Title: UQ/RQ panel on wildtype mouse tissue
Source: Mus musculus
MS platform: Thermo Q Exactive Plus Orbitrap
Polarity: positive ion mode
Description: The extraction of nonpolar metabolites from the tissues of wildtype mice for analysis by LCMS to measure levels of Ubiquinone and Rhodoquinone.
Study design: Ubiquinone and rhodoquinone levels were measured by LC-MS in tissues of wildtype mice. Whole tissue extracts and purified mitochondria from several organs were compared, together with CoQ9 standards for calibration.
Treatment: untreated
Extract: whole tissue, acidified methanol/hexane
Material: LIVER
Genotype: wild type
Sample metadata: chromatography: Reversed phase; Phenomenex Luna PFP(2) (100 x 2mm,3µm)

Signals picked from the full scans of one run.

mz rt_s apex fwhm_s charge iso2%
812.596 12 8.3e4 2 - -
812.596 17 7.0e4 1 - -
812.598 18 8.0e4 5 - -
812.599 23 7.6e4 1 - -
720.546 28 6.9e4 6 1 -
792.553 28 5.4e6 5 1 16
810.601 28 1.1e6 4 1 22
804.553 28 1.1e6 3 1 -
834.602 28 8.0e5 3 1 -
808.591 28 6.8e5 3 1 -
854.569 28 4.1e5 3 1 27
832.585 28 3.4e5 3 1 -
651.533 28 2.9e5 4 1 -
818.570 28 2.8e5 5 1 27
762.597 28 2.7e5 4 1 -
788.612 28 2.1e5 4 - -
830.571 28 1.4e5 3 1 -
828.550 28 1.1e5 3 1 -
772.586 28 1.1e5 4 1 -
796.578 28 1.0e5 4 - -
738.537 28 7.0e4 5 1 -
780.554 29 3.1e5 5 1 -
814.538 29 1.9e5 20 1 26
813.674 29 1.2e5 2 - -
735.573 29 1.1e5 4 1 -
733.556 29 6.9e4 5 - -
826.535 29 6.9e4 4 1 -
768.554 29 4.4e6 6 1 14
718.538 29 5.6e5 6 1 -
812.543 31 1.0e5 3 - -
813.700 32 6.8e4 2 - -
740.523 38 1.8e5 57 - -
751.547 38 6.2e4 16 - -
742.538 38 3.9e5 28 1 -
764.524 38 2.3e5 54 1 -
703.576 38 1.2e5 48 - -
741.527 38 8.6e4 54 - -
766.538 39 3.7e5 36 1 -
794.566 39 3.6e5 160 - -
819.575 39 7.5e4 48 - -
750.543 39 1.2e5 30 - -
726.543 39 6.7e4 53 - -
754.539 39 1.5e5 61 - -
724.528 39 8.4e4 24 1 -
792.553 39 2.1e6 38 1 -
716.523 39 1.6e5 32 1 -
813.700 40 6.9e4 9 - -
818.573 40 1.4e5 44 - -
652.536 40 6.3e4 31 - -
854.571 41 1.5e5 56 1 -
755.543 41 6.7e4 58 - -
651.533 41 1.2e5 36 - -
752.556 41 6.2e4 17 1 -
905.595 43 2.6e5 15 - -
904.591 44 4.8e5 18 - -
906.606 44 9.7e4 18 - -
824.561 45 7.6e4 3 1 -
798.537 45 1.2e5 3 1 21
796.528 45 7.5e4 2 1 -
820.527 45 6.3e4 2 1 -
844.524 45 6.3e4 3 1 -
925.517 45 7.8e4 5 - -
842.507 45 6.3e4 3 - -
826.540 46 6.3e4 11 1 -
751.514 53 3.5e5 1 1 16
773.490 53 2.5e5 2 1 13
796.571 53 1.4e5 2 1 19
813.700 58 7.6e4 29 - -
719.542 58 2.9e5 76 - -
804.553 60 5.7e5 83 - -
732.544 60 7.6e4 39 - -
628.538 62 4.0e5 100 - -
805.557 62 2.9e5 81 - -
768.323 62 6.1e4 68 - -
720.546 64 8.3e4 61 - -
813.676 65 7.0e4 2 - -
718.538 66 6.5e5 75 - -
770.560 70 1.1e6 91 - -
629.546 74 1.4e5 205 - -
813.675 74 6.5e4 3 - -
768.265 75 6.5e4 74 - -
732.559 75 6.1e4 1 - -
790.535 77 4.5e5 89 - -
732.542 77 6.9e4 6 - -
813.700 77 7.7e4 8 - -
791.539 78 2.2e5 91 - -
769.557 78 3.8e6 84 - -
813.675 78 6.7e4 3 - -
768.554 79 8.0e6 85 - -
732.559 82 6.0e4 1 - -
814.532 84 6.5e4 1 - -
852.516 86 6.2e4 53 - -
732.541 86 7.0e4 11 - -
813.701 89 8.0e4 6 - -
731.606 89 6.1e4 29 - -
813.675 91 7.2e4 4 - -
813.701 92 6.8e4 3 - -
616.177 97 1.1e5 11 - -
837.533 99 1.8e5 14 1 -
836.528 100 3.0e5 17 - -
813.701 103 7.0e4 2 - -
852.525 106 6.6e4 38 - -
813.702 109 7.3e4 2 - -
777.561 111 7.2e4 93 - -
831.573 111 2.8e5 96 - -
830.570 112 5.2e5 102 - -
776.558 115 1.3e5 105 - -
730.539 118 1.9e5 108 - -
731.542 124 6.5e4 23 - -
744.554 126 1.0e6 113 1 -
603.532 126 9.8e4 134 - -
812.546 131 9.2e4 1 - -
781.557 133 8.1e5 94 - -
780.554 133 1.6e6 98 - -
731.523 134 6.3e4 3 - -
731.542 137 6.4e4 1 - -
731.543 138 6.1e4 6 - -
802.537 157 1.2e5 82 - -
803.539 157 6.4e4 88 - -
736.487 209 1.4e5 16 1 -
890.521 211 7.3e4 61 - -
762.595 213 1.7e5 189 - -
700.574 226 8.1e4 7 1 -
762.599 231 1.7e5 7 - -
828.550 235 1.4e6 15 1 -
778.559 235 1.7e5 20 1 -
804.551 235 8.7e5 16 1 -
854.566 235 3.4e5 15 1 -
844.523 235 1.2e5 20 1 -
813.669 236 1.7e5 16 - -
814.702 236 9.7e4 13 - -
753.564 236 1.2e5 19 - -
754.556 236 1.1e5 18 1 -
779.572 236 8.1e4 8 - -
735.570 237 1.6e5 17 - -
703.562 237 6.1e4 9 - -
806.569 238 2.5e7 16 1 -
760.585 238 3.6e6 17 1 -
758.569 238 2.8e6 17 1 -
836.548 238 2.6e5 9 - -
746.565 238 1.6e5 20 1 -
789.620 238 6.4e4 11 - -
833.586 238 3.2e6 14 1 -
762.500 238 3.2e6 7 1 17
756.554 238 1.7e6 18 1 -
812.628 238 4.6e5 10 - -
795.572 238 1.6e5 18 - -
806.252 238 1.5e5 14 1 -
806.885 238 1.5e5 16 - -
784.580 239 3.6e6 16 1 -
786.600 239 2.4e6 16 - -
771.571 239 3.7e5 18 1 17
788.605 239 3.2e5 9 - -
621.488 239 1.3e5 8 1 -
782.808 239 9.1e4 14 1 -
774.603 239 7.0e4 22 - -
783.871 239 6.2e4 13 - -
702.541 239 6.0e4 29 - -
796.583 239 1.4e5 19 - -
688.497 240 8.6e4 12 1 -
782.569 240 1.7e7 14 1 -
832.583 240 6.0e6 14 - -
808.578 240 5.7e6 16 1 -
810.597 240 1.5e6 15 1 -
787.599 240 1.1e6 15 - -
732.553 240 9.9e5 13 1 -
835.599 240 4.7e5 14 - -
734.567 240 4.0e5 16 - -
752.559 240 2.4e5 22 - -
782.868 240 1.2e5 14 - -
782.270 240 1.2e5 14 - -
782.330 240 8.7e4 14 1 -
728.558 240 8.2e4 14 1 -
820.567 241 9.0e4 9 - -
812.507 241 2.5e5 5 - -
813.521 241 1.5e5 6 1 -
706.530 241 9.9e4 26 1 -
742.540 241 8.0e4 18 - -
797.588 242 6.9e4 14 - -
738.507 243 2.1e6 8 1 15
714.507 244 3.3e5 7 1 -
716.531 244 8.7e4 7 - -
788.510 245 8.6e5 5 1 -
628.195 245 6.4e5 2 1 46
634.450 245 9.3e4 15 - -
750.506 246 1.9e5 7 1 -
678.479 246 8.4e4 17 - -
664.456 246 1.4e5 31 1 -
620.436 246 9.7e4 32 - -
644.499 247 6.3e4 11 - -
672.524 247 8.6e4 15 1 -
716.542 247 7.3e4 7 1 -
614.486 247 6.1e4 14 1 -
722.507 248 8.0e4 13 1 -
628.499 249 9.4e4 10 - -
708.494 249 8.8e4 21 1 -
642.511 250 7.6e4 14 - -
934.560 250 6.7e4 4 - -
632.486 253 1.4e5 12 - -
648.482 253 7.5e4 12 2 -
603.451 254 9.8e4 15 - -
662.512 254 6.7e4 13 - -
702.215 254 6.1e5 2 1 52
677.501 254 7.7e4 11 2 -
603.966 255 6.8e4 14 - -
690.527 256 1.8e5 10 1 -
632.987 256 9.5e4 12 2 -
661.509 257 1.6e5 12 2 -
962.631 257 9.2e4 6 1 26
719.549 258 1.7e5 10 2 -
748.567 259 1.7e5 9 2 -
691.029 259 1.3e5 10 1 -
778.593 259 8.0e4 7 - -
777.589 261 1.4e5 9 2 -
776.234 262 3.7e5 2 1 56
679.450 262 1.4e5 3 - -
807.110 262 9.1e4 7 1 -
835.625 263 8.2e4 8 2 -
864.652 263 6.5e4 9 2 -
893.712 265 9.7e4 15 1 -
622.467 267 8.8e4 4 1 -
850.253 270 3.0e5 3 1 70
663.453 270 2.0e5 28 - -
611.429 270 1.5e5 3 1 -
712.468 271 1.8e5 3 - -
888.633 271 1.8e5 3 1 23
672.544 271 6.5e4 4 - -
658.542 271 1.3e6 2 - -
641.515 271 7.5e5 2 1 22
784.676 271 3.8e5 2 - -
684.557 271 3.6e5 2 1 75
785.668 271 2.6e5 2 - -
766.657 271 2.5e5 3 - -
679.465 271 2.2e5 2 - -
744.560 271 2.2e5 4 1 26
830.641 271 2.0e5 4 1 -
660.553 271 1.9e5 3 - -
667.528 271 1.7e5 2 - -
689.507 271 1.6e5 2 1 -
767.671 271 1.2e5 5 - -
608.529 271 1.1e5 2 - -
792.685 271 1.0e5 2 1 -
749.518 271 9.1e4 4 - -
913.719 271 8.0e4 63 - -
922.759 271 7.8e4 4 - -
762.503 271 6.8e4 6 - -
677.493 271 6.7e4 4 - -
816.627 271 6.6e4 3 - -
870.727 271 6.4e4 7 - -
837.592 271 6.0e4 4 - -
806.563 272 3.8e6 4 1 -
782.570 272 3.5e6 4 1 14
832.576 272 9.8e5 4 1 28
760.587 272 6.4e5 4 1 -
758.570 272 5.3e5 4 1 -
738.506 272 5.0e5 4 1 -
786.594 272 4.9e5 4 1 -
617.514 272 2.9e5 2 1 -
691.512 272 2.8e5 4 1 -
810.570 272 2.6e5 4 1 -
835.589 272 2.6e5 3 - -
756.550 272 2.2e5 4 1 -
732.549 272 2.1e5 4 1 -
603.534 272 1.9e5 9 - -
780.552 272 1.8e5 4 1 -
615.584 272 1.6e5 6 1 -
634.547 272 1.5e5 3 1 -
770.564 272 1.4e5 5 1 -
897.746 272 1.1e5 6 - -
785.566 272 1.1e5 7 - -
607.391 272 1.1e5 3 1 -
765.519 272 1.0e5 4 1 -
917.705 272 9.6e4 6 - -
601.525 272 9.5e4 4 1 -
639.496 272 9.4e4 3 - -
813.637 272 9.3e4 5 1 -
706.520 272 9.2e4 4 - -
750.516 272 8.8e4 6 - -
885.693 272 8.7e4 112 - -
763.507 272 8.6e4 4 - -
734.562 272 8.1e4 5 - -
920.739 272 7.8e4 7 - -
913.715 272 7.6e4 6 - -
898.772 272 7.5e4 6 - -
936.730 272 7.5e4 4 - -
811.695 272 7.0e4 3 - -
700.576 273 2.0e5 4 - -
705.526 273 1.8e5 5 - -
764.527 273 1.1e5 6 - -
788.521 273 1.0e5 4 - -
915.700 273 6.8e4 10 - -
604.529 273 6.2e4 10 - -
714.602 273 1.1e5 2 - -
772.595 273 9.8e4 6 1 55
719.542 273 9.5e4 4 - -
715.604 273 8.0e4 3 - -
610.632 274 1.8e5 4 1 -
624.605 274 7.2e4 6 - -
940.842 275 7.8e4 2 - -
647.463 276 1.2e5 4 1 20
961.807 276 9.4e4 5 1 -
615.496 279 7.3e4 3 - -
924.272 280 1.3e5 3 1 78
917.723 280 7.5e4 4 - -
922.749 280 6.4e4 36 - -
623.386 281 7.9e5 3 1 14
696.474 281 1.8e5 2 1 -
935.709 281 9.7e4 218 - -
679.451 281 9.3e4 4 - -
920.729 281 8.5e4 17 - -
724.506 281 2.3e5 3 1 -
907.684 281 1.3e5 16 - -
906.706 281 9.4e4 6 - -
780.552 281 7.1e4 26 1 -
834.596 281 6.6e4 11 - -
923.747 281 6.0e4 14 - -
680.480 282 6.6e6 4 1 12
708.511 282 4.9e6 6 1 13
736.542 282 1.6e6 4 1 -
750.522 282 6.6e5 6 1 27
762.560 282 3.0e5 5 1 -
792.600 282 1.9e5 4 1 -
807.403 282 1.9e5 3 1 28
836.570 282 1.5e5 4 1 -
975.771 282 1.3e5 4 1 30
722.515 282 1.2e5 5 1 -
663.220 282 1.2e5 4 1 -
764.547 282 1.0e5 4 - -
797.373 282 9.9e4 3 - -
706.498 282 6.4e4 5 1 -
704.406 282 6.3e4 4 - -
774.563 282 6.1e4 4 - -
663.454 283 1.9e7 4 1 12
685.435 283 2.2e6 4 1 11
701.409 283 1.3e6 4 1 19
607.391 283 5.5e5 3 1 10
726.460 283 3.6e5 5 1 12
732.939 283 1.6e5 2 1 -
663.687 283 1.4e5 3 1 -
806.404 283 1.0e5 3 - -
892.698 283 9.7e4 10 - -
798.366 283 7.4e4 3 1 33
731.488 284 2.0e5 5 - -
812.713 284 1.0e5 4 - -
632.584 285 6.2e4 6 1 -
939.737 285 6.1e4 44 1 -
614.627 286 6.4e4 12 - -
690.629 287 6.4e4 5 1 -
646.612 289 3.9e5 4 1 13
628.604 289 2.2e5 4 1 -
620.599 291 4.3e5 6 1 11
602.589 291 3.1e5 6 1 -
998.290 295 6.4e4 4 1 -
660.615 296 7.0e4 6 1 17
634.615 297 1.4e5 6 1 -
616.596 298 1.1e5 9 1 -
608.600 299 1.4e5 5 1 -
750.406 299 1.3e5 3 1 49
647.462 299 1.0e5 4 1 -
610.185 300 2.4e6 4 1 43
631.114 300 3.2e5 3 1 52
603.525 303 3.3e5 16 1 13
612.611 303 1.4e5 87 - -
648.630 303 1.3e6 5 1 12
630.619 303 8.5e5 5 1 13
670.613 304 1.5e5 7 1 14
610.626 305 4.7e5 16 1 -
638.660 305 8.1e4 17 1 -
652.638 306 6.1e4 15 1 -
622.614 307 1.5e6 6 1 11
604.605 307 1.0e6 6 1 11
912.715 307 9.1e4 98 - -
933.694 307 8.0e4 46 1 -
908.679 307 6.9e4 38 - -
881.656 307 6.8e4 45 1 -
793.688 308 4.7e5 2 1 19
644.595 308 3.3e5 4 1 11
941.728 308 6.2e4 18 - -
966.757 309 8.0e4 4 1 25
744.590 310 6.6e4 2 1 -
987.679 310 6.1e4 5 1 38
992.770 311 9.2e4 4 1 -
942.754 316 8.6e4 6 1 50
963.681 316 8.1e4 6 1 -
636.630 317 3.7e5 6 1 -
618.619 318 2.6e5 6 1 12
909.693 319 1.7e5 225 1 -
883.678 319 1.0e5 187 1 -
936.714 319 6.2e4 60 - -
684.204 321 1.3e6 5 1 51
705.133 321 1.9e5 4 1 58
631.558 321 7.7e4 12 - -
829.549 322 6.2e4 71 - -
638.656 323 1.4e5 14 - -
615.580 324 5.5e5 13 1 10
639.661 324 6.2e4 13 1 -
628.375 325 9.3e4 5 1 8
892.694 325 7.0e4 32 - -
989.699 326 8.8e4 9 1 -
994.792 327 6.6e4 5 1 29
